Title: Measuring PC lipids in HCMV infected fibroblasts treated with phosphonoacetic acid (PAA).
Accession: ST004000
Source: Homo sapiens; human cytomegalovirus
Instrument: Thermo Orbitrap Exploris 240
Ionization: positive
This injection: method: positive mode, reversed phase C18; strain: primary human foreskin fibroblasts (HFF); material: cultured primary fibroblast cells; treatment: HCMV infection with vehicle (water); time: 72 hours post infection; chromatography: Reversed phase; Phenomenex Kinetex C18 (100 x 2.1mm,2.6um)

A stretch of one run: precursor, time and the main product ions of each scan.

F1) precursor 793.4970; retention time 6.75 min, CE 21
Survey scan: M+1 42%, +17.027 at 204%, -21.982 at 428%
strong (>30%): 793.493
medium (5-30%): 198.974 666.481 725.556
weak (<5%): 86.096 87.110 184.073 219.030 250.934 511.241 542.488 718.344

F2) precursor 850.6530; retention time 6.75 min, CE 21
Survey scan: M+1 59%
strong (>30%): 102.128 577.518 850.656
medium (5-30%): 123.934 146.982 184.073 341.307 472.132 518.448 531.437 655.430 714.502 752.518 801.732

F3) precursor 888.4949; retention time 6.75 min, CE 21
strong (>30%): 628.538
medium (5-30%): 341.305 342.309 569.453 627.534 693.446 752.520 888.494

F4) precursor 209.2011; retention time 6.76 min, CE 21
strong (>30%): 209.201
weak (<5%): 149.023 167.033

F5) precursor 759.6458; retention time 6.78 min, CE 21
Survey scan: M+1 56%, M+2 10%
strong (>30%): 184.073 264.268 520.507 682.560 700.572
medium (5-30%): 149.045 221.085 281.051 299.062 300.063 339.290 355.070 356.071 359.029 415.036 416.037 430.088 490.496 502.497 575.502 619.470 725.556

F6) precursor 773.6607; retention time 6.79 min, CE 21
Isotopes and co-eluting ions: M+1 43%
strong (>30%): 184.073 264.268 520.508 682.560 700.571
medium (5-30%): 282.280 502.499 504.513 589.520 604.541 666.484 682.631 714.474 725.553
weak (<5%): 139.141 157.144 290.300 317.269 381.167 461.262

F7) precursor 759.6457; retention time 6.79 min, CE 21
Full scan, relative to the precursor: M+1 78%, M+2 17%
strong (>30%): 184.073 575.503
medium (5-30%): 164.008 264.268 265.272 299.062 505.106 521.512 619.469 683.563 701.577 717.447
weak (<5%): 120.966 149.045 355.071 576.507

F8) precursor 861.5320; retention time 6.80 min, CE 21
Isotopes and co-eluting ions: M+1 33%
strong (>30%): 542.490 666.483 725.556 861.532
weak (<5%): 667.489 726.564

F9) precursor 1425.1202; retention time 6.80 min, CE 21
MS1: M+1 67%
strong (>30%): 666.483 725.556
medium (5-30%): 542.490 726.561 1425.121

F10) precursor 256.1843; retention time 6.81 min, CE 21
strong (>30%): 256.184
medium (5-30%): 194.009

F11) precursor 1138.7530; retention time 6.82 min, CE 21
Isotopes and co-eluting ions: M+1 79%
strong (>30%): 563.227 1138.754
medium (5-30%): 219.175 619.289 675.353 729.290 731.415 785.352 787.477 843.540
weak (<5%): 415.175 471.237 527.299 564.230 666.486 676.354 711.278 725.556 732.420 841.415 897.477 899.604

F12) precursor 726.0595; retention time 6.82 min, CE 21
strong (>30%): 542.490 543.493 666.483 667.486
medium (5-30%): 86.096 146.982
